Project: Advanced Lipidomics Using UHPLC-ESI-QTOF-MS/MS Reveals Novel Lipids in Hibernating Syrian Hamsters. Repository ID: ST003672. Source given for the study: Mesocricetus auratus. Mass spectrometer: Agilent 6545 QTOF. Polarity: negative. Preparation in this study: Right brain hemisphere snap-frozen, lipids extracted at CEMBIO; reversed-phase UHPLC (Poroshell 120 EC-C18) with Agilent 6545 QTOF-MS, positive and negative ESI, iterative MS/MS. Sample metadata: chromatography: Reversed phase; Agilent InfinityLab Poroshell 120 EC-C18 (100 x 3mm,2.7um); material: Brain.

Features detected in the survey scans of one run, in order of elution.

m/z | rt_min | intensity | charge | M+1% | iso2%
949.528 | 4.30 | 6.3e2 | 1 | 81 | -
319.231 | 4.31 | 3.6e3 | - | - | -
297.152 | 4.31 | 2.9e3 | - | - | -
402.307 | 4.31 | 2.7e3 | - | - | -
830.518 | 4.31 | 2.1e3 | 1 | 52 | -
722.598 | 4.31 | 2.0e3 | - | - | -
265.147 | 4.31 | 1.9e3 | - | - | -
743.601 | 4.31 | 1.8e3 | 1 | 55 | -
763.608 | 4.31 | 1.7e3 | 1 | 55 | -
479.371 | 4.31 | 1.6e3 | - | - | -
812.507 | 4.31 | 1.6e3 | 1 | 62 | -
422.313 | 4.31 | 1.5e3 | - | - | -
801.492 | 4.31 | 1.5e3 | 1 | 71 | 49
785.497 | 4.31 | 1.5e3 | - | - | -
305.022 | 4.31 | 1.5e3 | - | - | -
786.498 | 4.31 | 1.4e3 | 1 | 52 | -
469.026 | 4.31 | 1.3e3 | - | - | -
44.999 | 4.31 | 1.2e3 | - | - | -
593.019 | 4.31 | 1.1e3 | - | - | -
457.226 | 4.31 | 1.1e3 | - | - | -
826.488 | 4.31 | 1.0e3 | - | - | -
810.494 | 4.31 | 9.2e2 | 1 | 59 | -
788.512 | 4.31 | 9.1e2 | 1 | 42 | -
123.969 | 4.31 | 8.2e2 | - | - | -
774.526 | 4.31 | 8.1e2 | - | - | -
691.455 | 4.31 | 8.0e2 | - | - | -
858.545 | 4.31 | 7.9e2 | - | - | -
183.005 | 4.31 | 7.6e2 | - | - | -
836.510 | 4.31 | 7.1e2 | - | - | -
758.533 | 4.31 | 7.1e2 | - | - | -
675.021 | 4.31 | 6.6e2 | - | - | -
282.956 | 4.31 | 6.3e2 | - | - | -
450.306 | 4.33 | 2.1e3 | - | - | -
534.356 | 4.33 | 1.6e3 | - | - | -
828.505 | 4.33 | 1.2e3 | - | - | -
832.529 | 4.33 | 9.7e2 | 1 | 42 | -
119.924 | 4.33 | 9.6e2 | - | - | -
715.608 | 4.33 | 8.5e2 | - | - | -
449.309 | 4.33 | 7.4e2 | - | - | -
847.516 | 4.33 | 7.1e2 | - | - | -
933.533 | 4.33 | 6.8e2 | - | - | -
427.017 | 4.33 | 6.4e2 | - | - | -
419.263 | 4.35 | 3.3e3 | - | - | -
437.274 | 4.35 | 2.7e3 | 1 | 28 | -
477.288 | 4.35 | 1.6e3 | - | - | -
854.519 | 4.35 | 1.2e3 | 1 | 49 | -
580.395 | 4.35 | 1.0e3 | 1 | 39 | -
223.020 | 4.35 | 9.8e2 | - | - | -
799.516 | 4.35 | 8.2e2 | - | - | -
558.303 | 4.35 | 6.7e2 | - | - | -
818.507 | 4.35 | 6.3e2 | 1 | 49 | -
535.352 | 4.35 | 6.2e2 | - | - | -
827.523 | 4.35 | 6.0e2 | - | - | -
491.339 | 4.35 | 6.0e2 | - | - | -
529.350 | 4.37 | 2.2e3 | 1 | 45 | -
478.361 | 4.37 | 1.8e3 | - | - | -
116.928 | 4.37 | 1.4e3 | - | - | -
528.352 | 4.37 | 1.3e3 | - | - | -
779.505 | 4.37 | 1.3e3 | 1 | 56 | -
840.536 | 4.37 | 1.0e3 | 1 | 53 | -
783.480 | 4.37 | 8.4e2 | - | - | -
916.583 | 4.37 | 8.3e2 | 1 | 76 | -
320.234 | 4.37 | 7.8e2 | - | - | -
689.480 | 4.37 | 7.8e2 | - | - | -
767.486 | 4.37 | 7.8e2 | - | - | -
804.509 | 4.37 | 7.5e2 | - | - | -
673.444 | 4.37 | 7.1e2 | - | - | -
775.476 | 4.37 | 6.9e2 | 1 | 60 | 79
702.477 | 4.37 | 6.8e2 | - | - | -
733.466 | 4.37 | 6.6e2 | - | - | -
613.389 | 4.37 | 5.7e2 | - | - | -
513.354 | 4.38 | 1.5e3 | - | - | -
715.454 | 4.38 | 1.3e3 | 1 | 40 | -
408.284 | 4.38 | 1.1e3 | - | - | -
512.354 | 4.38 | 9.5e2 | - | - | -
327.182 | 4.38 | 8.9e2 | - | - | -
638.390 | 4.38 | 8.6e2 | 1 | 51 | -
590.478 | 4.38 | 8.3e2 | 1 | 58 | -
796.510 | 4.38 | 8.3e2 | 1 | 59 | -
848.559 | 4.38 | 8.1e2 | 1 | 54 | -
313.237 | 4.38 | 7.1e2 | - | - | -
650.499 | 4.38 | 7.0e2 | - | - | -
139.006 | 4.38 | 5.6e2 | - | - | -
635.416 | 4.40 | 1.2e3 | - | - | -
575.395 | 4.40 | 1.1e3 | 1 | 39 | -
471.331 | 4.40 | 1.0e3 | - | - | -
523.362 | 4.40 | 9.2e2 | - | - | -
846.546 | 4.40 | 7.5e2 | - | - | -
435.346 | 4.40 | 6.8e2 | - | - | -
271.227 | 4.41 | 5.9e2 | - | - | -
407.281 | 4.42 | 3.4e3 | - | - | -
507.355 | 4.42 | 1.7e3 | 1 | 34 | -
763.508 | 4.42 | 1.5e3 | 1 | 59 | 68
313.166 | 4.42 | 6.5e2 | - | - | -
697.490 | 4.42 | 6.0e2 | - | - | -
293.177 | 4.43 | 2.4e3 | 1 | 25 | -
509.347 | 4.43 | 1.9e3 | - | - | -
292.203 | 4.43 | 1.7e3 | - | - | -
383.316 | 4.43 | 1.4e3 | 1 | 35 | -
721.489 | 4.43 | 1.0e3 | 1 | 62 | -
381.315 | 4.43 | 1.0e3 | - | - | -
816.531 | 4.43 | 9.8e2 | 1 | 49 | -
691.553 | 4.43 | 8.7e2 | 1 | 49 | -
761.490 | 4.43 | 8.4e2 | - | - | -
735.503 | 4.43 | 8.4e2 | - | - | -
610.504 | 4.43 | 8.2e2 | - | - | -
767.527 | 4.43 | 7.9e2 | 1 | 40 | -
856.531 | 4.43 | 7.3e2 | - | - | -
783.520 | 4.43 | 6.2e2 | - | - | -
790.517 | 4.43 | 6.1e2 | - | - | -
689.556 | 4.43 | 6.1e2 | 1 | 59 | -
868.528 | 4.43 | 6.0e2 | - | - | -
480.324 | 4.43 | 3.2e3 | 1 | 47 | -
717.469 | 4.43 | 2.1e3 | 1 | 43 | -
814.522 | 4.43 | 1.7e3 | 1 | 52 | -
707.509 | 4.43 | 1.6e3 | 1 | 52 | 29
529.372 | 4.43 | 1.2e3 | - | - | -
739.499 | 4.43 | 8.7e2 | 1 | 55 | -
838.522 | 4.43 | 8.4e2 | 1 | 78 | -
759.479 | 4.43 | 8.1e2 | - | - | -
723.502 | 4.43 | 8.0e2 | - | - | -
781.504 | 4.43 | 7.7e2 | - | - | -
771.502 | 4.43 | 7.4e2 | - | - | -
725.520 | 4.43 | 7.2e2 | - | - | -
787.508 | 4.43 | 7.1e2 | - | - | -
608.488 | 4.43 | 7.0e2 | - | - | -
794.499 | 4.43 | 6.9e2 | 1 | 65 | -
745.494 | 4.43 | 6.4e2 | - | - | -
800.480 | 4.43 | 5.7e2 | - | - | -
793.518 | 4.43 | 5.7e2 | - | - | -
746.498 | 4.43 | 5.6e2 | - | - | -
701.475 | 4.45 | 1.5e3 | - | - | -
809.518 | 4.45 | 8.1e2 | 1 | 66 | -
803.516 | 4.45 | 7.3e2 | 1 | 76 | 88
703.572 | 4.45 | 6.5e2 | - | - | -
519.348 | 4.45 | 5.7e2 | - | - | -
101.934 | 4.46 | 1.4e3 | - | - | -
825.513 | 4.46 | 1.0e3 | - | - | -
765.472 | 4.46 | 6.8e2 | - | - | -
729.472 | 4.46 | 6.2e2 | - | - | -
466.309 | 4.47 | 2.8e3 | - | - | -
115.920 | 4.47 | 1.0e3 | - | - | -
824.508 | 4.47 | 6.1e2 | - | - | -
411.280 | 4.47 | 6.0e2 | - | - | -
345.014 | 4.47 | 5.7e2 | - | - | -
543.390 | 4.48 | 1.7e3 | 1 | 35 | -
445.317 | 4.48 | 1.9e3 | - | - | -
269.212 | 4.49 | 8.1e2 | - | - | -
803.524 | 4.49 | 7.9e2 | - | - | -
699.461 | 4.49 | 6.5e2 | - | - | -
102.931 | 4.49 | 5.7e2 | - | - | -
185.154 | 4.49 | 5.6e2 | - | - | -
823.548 | 4.50 | 7.3e2 | 1 | 54 | -
394.319 | 4.50 | 6.8e2 | - | - | -
741.470 | 4.51 | 8.7e2 | 1 | 66 | -
786.525 | 4.52 | 8.1e2 | - | - | -
433.332 | 4.52 | 5.9e2 | - | - | -
726.478 | 4.53 | 6.3e2 | - | - | -
892.582 | 4.53 | 6.0e2 | 1 | 65 | -
725.475 | 4.53 | 5.9e2 | - | - | -
415.320 | 4.53 | 1.0e3 | - | - | -
803.512 | 4.53 | 6.2e2 | - | - | -
493.352 | 4.53 | 1.4e3 | 1 | 40 | -
786.513 | 4.53 | 1.1e3 | - | - | -
846.547 | 4.53 | 8.8e2 | 1 | 67 | -
431.337 | 4.54 | 3.6e3 | 1 | 30 | -
475.341 | 4.54 | 1.1e3 | - | - | -
802.494 | 4.54 | 8.6e2 | - | - | -
213.058 | 4.55 | 5.9e2 | - | - | -
1062.018 | 4.55 | 5.6e2 | - | - | -
806.553 | 4.56 | 1.4e3 | 1 | 50 | 25
822.547 | 4.56 | 1.3e3 | - | - | -
369.336 | 4.56 | 1.1e3 | - | - | -
418.330 | 4.58 | 1.9e3 | - | - | -
257.239 | 4.58 | 1.2e3 | - | - | -
469.353 | 4.58 | 8.0e2 | - | - | -
398.334 | 4.58 | 7.4e2 | - | - | -
776.506 | 4.58 | 7.3e2 | - | - | -
606.378 | 4.59 | 1.3e3 | 1 | 41 | -
397.331 | 4.59 | 2.0e3 | - | - | -
792.506 | 4.59 | 8.7e2 | - | - | -
399.326 | 4.59 | 7.6e2 | - | - | -
543.383 | 4.60 | 3.0e3 | 1 | 37 | 13
579.360 | 4.60 | 1.2e3 | 1 | 32 | -
187.097 | 4.60 | 9.3e2 | - | - | -
629.398 | 4.60 | 8.6e2 | 1 | 48 | -
743.482 | 4.61 | 8.0e2 | - | - | -
398.326 | 4.61 | 6.8e2 | - | - | -
818.517 | 4.62 | 9.2e2 | - | - | -
146.967 | 4.62 | 7.0e2 | - | - | -
798.526 | 4.63 | 1.0e3 | 1 | 45 | -
804.533 | 4.63 | 9.4e2 | - | - | -
571.435 | 4.64 | 1.1e3 | - | - | -
520.282 | 4.64 | 7.4e2 | - | - | -
167.975 | 4.64 | 5.8e2 | - | - | -
79.965 | 4.65 | 5.8e2 | - | - | -
569.399 | 4.66 | 1.2e3 | 1 | 41 | -
143.991 | 4.66 | 7.0e2 | - | - | -
396.316 | 4.66 | 6.8e2 | - | - | -
819.516 | 4.66 | 5.9e2 | - | - | -
132.923 | 4.66 | 5.7e2 | - | - | -
349.311 | 4.66 | 7.9e2 | - | - | -
729.506 | 4.67 | 2.1e3 | 1 | 51 | 21
517.298 | 4.67 | 9.9e2 | - | - | -
253.216 | 4.67 | 6.8e2 | - | - | -
96.960 | 4.68 | 7.4e2 | - | - | -
786.523 | 4.68 | 1.1e3 | 1 | 55 | -
846.547 | 4.69 | 8.3e2 | 1 | 54 | -
802.519 | 4.69 | 1.7e3 | 1 | 54 | -
522.276 | 4.69 | 7.1e2 | - | - | -
89.024 | 4.69 | 5.7e2 | - | - | -
126.058 | 4.69 | 6.7e2 | - | - | -
717.506 | 4.70 | 1.5e3 | - | - | -
768.489 | 4.70 | 1.4e3 | 1 | 50 | -
786.515 | 4.70 | 9.5e2 | - | - | -
513.336 | 4.70 | 6.5e2 | - | - | -
309.279 | 4.70 | 6.1e2 | - | - | -
475.342 | 4.71 | 3.1e3 | 1 | 35 | -
581.405 | 4.71 | 2.7e3 | 1 | 39 | 14
397.311 | 4.71 | 1.9e3 | - | - | -
848.563 | 4.71 | 1.0e3 | 1 | 58 | -
864.557 | 4.71 | 7.1e2 | - | - | -
102.964 | 4.71 | 6.4e2 | - | - | -
915.597 | 4.71 | 1.5e3 | - | - | -
800.541 | 4.71 | 1.0e3 | - | - | -
718.510 | 4.71 | 8.0e2 | - | - | -
521.382 | 4.71 | 7.2e2 | - | - | -
787.511 | 4.71 | 6.2e2 | - | - | -
182.970 | 4.71 | 6.1e2 | - | - | -
398.334 | 4.71 | 6.0e2 | - | - | -
784.485 | 4.72 | 1.4e3 | - | - | -
793.523 | 4.72 | 7.2e2 | - | - | -
591.390 | 4.72 | 7.0e2 | - | - | -
786.501 | 4.73 | 1.1e3 | 1 | 63 | -
412.351 | 4.73 | 6.6e2 | - | - | -
824.507 | 4.73 | 7.3e2 | - | - | -
917.538 | 4.73 | 1.1e3 | - | - | -
493.352 | 4.73 | 9.6e2 | - | - | -
479.373 | 4.74 | 2.6e3 | 1 | 33 | -
832.568 | 4.74 | 1.0e3 | 1 | 57 | -
457.353 | 4.74 | 6.8e2 | - | - | -
123.969 | 4.74 | 6.1e2 | - | - | -
415.359 | 4.75 | 8.2e2 | - | - | -
918.541 | 4.75 | 6.7e2 | - | - | -
521.274 | 4.76 | 1.8e3 | - | - | -
414.358 | 4.76 | 1.6e3 | - | - | -
784.547 | 4.76 | 6.7e2 | - | - | -
719.486 | 4.76 | 3.8e3 | 1 | 55 | 30
393.311 | 4.76 | 6.1e2 | - | - | -
704.494 | 4.77 | 2.3e3 | - | - | -
800.507 | 4.77 | 6.0e2 | - | - | -
901.543 | 4.78 | 8.7e2 | 1 | 52 | -
361.311 | 4.78 | 8.3e2 | - | - | -
743.520 | 4.79 | 7.8e2 | 1 | 52 | -
393.302 | 4.79 | 6.4e2 | - | - | -
411.278 | 4.79 | 7.2e2 | - | - | -
795.500 | 4.80 | 6.0e2 | - | - | -
223.020 | 4.80 | 9.2e2 | - | - | -
705.494 | 4.81 | 1.1e3 | - | - | -
830.551 | 4.81 | 8.5e2 | 1 | 48 | -
440.374 | 4.83 | 1.7e3 | 1 | 30 | -
791.510 | 4.83 | 8.8e2 | - | - | -
936.607 | 4.83 | 1.4e3 | - | - | -
750.481 | 4.83 | 9.8e2 | 1 | 44 | -
850.522 | 4.84 | 6.1e2 | 1 | 69 | -
1229.579 | 4.84 | 6.0e2 | 2 | 93 | -
725.475 | 4.84 | 6.0e2 | - | - | -
745.501 | 4.85 | 1.5e3 | 1 | 58 | 46
772.512 | 4.85 | 6.3e2 | - | - | -
731.510 | 4.85 | 6.2e2 | - | - | -
866.516 | 4.85 | 5.8e2 | - | - | -
427.342 | 4.85 | 9.3e2 | - | - | -
733.502 | 4.86 | 1.8e3 | 1 | 38 | 19
937.610 | 4.86 | 6.8e2 | - | - | -
117.019 | 4.86 | 6.7e2 | - | - | -
435.294 | 4.86 | 6.0e2 | - | - | -
1231.066 | 4.86 | 5.9e2 | - | - | -
729.506 | 4.87 | 2.6e3 | 1 | 57 | -
701.475 | 4.87 | 2.5e3 | 1 | 42 | -
1208.574 | 4.87 | 6.5e2 | 2 | 105 | -
745.601 | 4.87 | 6.2e2 | 1 | 58 | -
411.347 | 4.87 | 1.8e3 | - | - | -
419.312 | 4.87 | 9.8e2 | - | - | -
520.351 | 4.87 | 5.7e2 | - | - | -
807.505 | 4.87 | 8.2e2 | - | - | -
549.379 | 4.87 | 7.4e2 | - | - | -
717.506 | 4.88 | 2.3e3 | - | - | -
1220.066 | 4.88 | 6.4e2 | - | - | -
101.060 | 4.88 | 5.9e2 | - | - | -
770.503 | 4.88 | 1.1e3 | - | - | -
757.465 | 4.89 | 6.8e2 | 1 | 50 | -
271.227 | 4.89 | 5.8e2 | - | - | -
718.510 | 4.90 | 9.7e2 | - | - | -
483.347 | 4.90 | 8.0e2 | - | - | -
278.186 | 4.90 | 6.3e2 | - | - | -
771.501 | 4.91 | 6.2e2 | - | - | -
770.531 | 4.91 | 8.1e2 | - | - | -
759.518 | 4.91 | 5.6e2 | 1 | 70 | -
253.082 | 4.92 | 6.4e2 | - | - | -
421.306 | 4.92 | 1.4e3 | - | - | -
183.102 | 4.92 | 8.9e2 | - | - | -
876.591 | 4.92 | 7.8e2 | 1 | 56 | -
295.227 | 4.92 | 5.9e2 | - | - | -
916.588 | 4.92 | 2.5e3 | 1 | 50 | -
875.462 | 4.92 | 6.0e2 | - | - | -
916.471 | 4.93 | 8.6e2 | 2 | 88 | -
771.485 | 4.93 | 6.5e2 | - | - | -
508.357 | 4.93 | 5.9e2 | - | - | -
957.467 | 4.93 | 5.7e2 | - | - | -
383.352 | 4.93 | 2.9e3 | 1 | 32 | -
479.373 | 4.93 | 1.8e3 | 1 | 35 | -
998.591 | 4.94 | 1.0e3 | 1 | 56 | -
800.541 | 4.94 | 6.8e2 | 1 | 46 | -
185.081 | 4.94 | 6.4e2 | - | - | -
784.547 | 4.94 | 8.8e2 | - | - | -
728.493 | 4.95 | 8.8e2 | - | - | -
154.947 | 4.95 | 6.0e2 | - | - | -
121.029 | 4.96 | 8.3e2 | - | - | -
794.500 | 4.96 | 6.6e2 | 1 | 74 | -
727.490 | 4.97 | 1.3e3 | - | - | -
455.278 | 4.97 | 8.5e2 | - | - | -
253.216 | 4.97 | 5.6e2 | - | - | -
1084.032 | 4.97 | 2.5e3 | 2 | 147 | -
1137.025 | 4.97 | 8.1e2 | - | - | -
1095.022 | 4.98 | 1.9e3 | 2 | 112 | -
1136.023 | 4.98 | 1.1e3 | 2 | 105 | -
743.522 | 4.98 | 1.0e3 | - | - | -
461.362 | 4.99 | 8.6e2 | 1 | 40 | -
1096.526 | 5.00 | 7.7e2 | - | - | -
860.600 | 5.00 | 1.1e3 | 1 | 52 | -
471.369 | 5.00 | 2.3e3 | 1 | 39 | -
715.492 | 5.00 | 8.9e2 | 1 | 64 | -
389.291 | 5.01 | 6.4e2 | - | - | -
658.508 | 5.02 | 2.1e3 | 1 | 29 | -
1116.021 | 5.02 | 2.0e3 | - | - | -
469.296 | 5.02 | 1.6e3 | - | - | -
631.489 | 5.02 | 9.4e2 | - | - | -
433.331 | 5.02 | 6.7e2 | - | - | -
755.503 | 5.02 | 6.5e2 | - | - | -
477.358 | 5.02 | 3.8e3 | 1 | 31 | -
99.925 | 5.02 | 2.0e3 | - | - | -
763.500 | 5.02 | 8.9e2 | 1 | 52 | -
789.495 | 5.02 | 8.3e2 | 1 | 56 | -
751.534 | 5.02 | 6.4e2 | - | - | -
812.510 | 5.02 | 5.8e2 | - | - | -
278.187 | 5.02 | 5.7e2 | - | - | -
641.510 | 5.03 | 3.4e3 | 1 | 44 | 15
1064.531 | 5.03 | 2.6e3 | - | - | -
680.525 | 5.03 | 2.6e3 | - | - | -
614.491 | 5.03 | 1.3e3 | - | - | -
708.503 | 5.03 | 1.2e3 | 1 | 49 | -
701.475 | 5.03 | 1.0e3 | - | - | -
766.475 | 5.03 | 9.1e2 | 1 | 57 | -
1126.010 | 5.03 | 8.2e2 | 2 | 162 | -
616.490 | 5.03 | 5.8e2 | - | - | -
468.282 | 5.03 | 3.6e3 | - | - | -
630.486 | 5.03 | 2.1e3 | - | - | -
1156.019 | 5.03 | 1.2e3 | 2 | 105 | -
594.509 | 5.04 | 3.6e3 | 1 | 45 | -
1115.019 | 5.04 | 2.5e3 | 2 | 120 | -
1065.032 | 5.04 | 1.2e3 | - | - | -
1116.521 | 5.04 | 1.1e3 | - | - | -
655.534 | 5.04 | 2.6e3 | 1 | 26 | -
904.617 | 5.04 | 2.2e3 | 1 | 52 | 23
664.530 | 5.04 | 2.0e3 | 1 | 50 | -
479.372 | 5.04 | 1.9e3 | 1 | 36 | -
681.528 | 5.04 | 1.6e3 | 1 | 26 | -
619.469 | 5.04 | 1.1e3 | - | - | -
692.508 | 5.04 | 9.0e2 | 1 | 52 | -
679.529 | 5.04 | 9.0e2 | - | - | -
663.528 | 5.04 | 7.3e2 | - | - | -
615.494 | 5.04 | 6.7e2 | - | - | -
1117.020 | 5.04 | 6.7e2 | - | - | -
1167.010 | 5.04 | 6.0e2 | 2 | 116 | -
639.539 | 5.05 | 2.6e3 | 1 | 29 | -
632.485 | 5.05 | 7.8e2 | 1 | 47 | -
578.514 | 5.05 | 7.6e2 | - | - | -
1076.024 | 5.05 | 6.8e2 | - | - | -
622.442 | 5.05 | 5.6e2 | - | - | -
758.533 | 5.07 | 1.1e3 | - | - | -
670.606 | 5.07 | 6.6e2 | - | - | -
451.337 | 5.07 | 1.0e3 | - | - | -
918.596 | 5.07 | 6.8e2 | - | - | -
641.571 | 5.08 | 1.2e3 | 1 | 46 | -
607.421 | 5.08 | 1.1e3 | 1 | 44 | -
431.335 | 5.08 | 1.1e3 | - | - | -
292.202 | 5.08 | 6.0e2 | - | - | -
469.296 | 5.09 | 1.4e3 | - | - | -
669.603 | 5.09 | 1.3e3 | - | - | -
759.534 | 5.11 | 6.3e2 | - | - | -
513.354 | 5.11 | 6.2e2 | - | - | -
822.547 | 5.11 | 7.4e2 | 1 | 44 | -
519.347 | 5.12 | 1.5e3 | - | - | -
753.505 | 5.12 | 7.0e2 | - | - | -
828.619 | 5.13 | 8.8e2 | 1 | 68 | -
80.963 | 5.13 | 5.7e2 | - | - | -
529.461 | 5.13 | 8.4e2 | - | - | -
271.227 | 5.13 | 5.8e2 | - | - | -
639.494 | 5.15 | 2.2e3 | 1 | 36 | -
612.476 | 5.15 | 7.8e2 | 1 | 50 | -
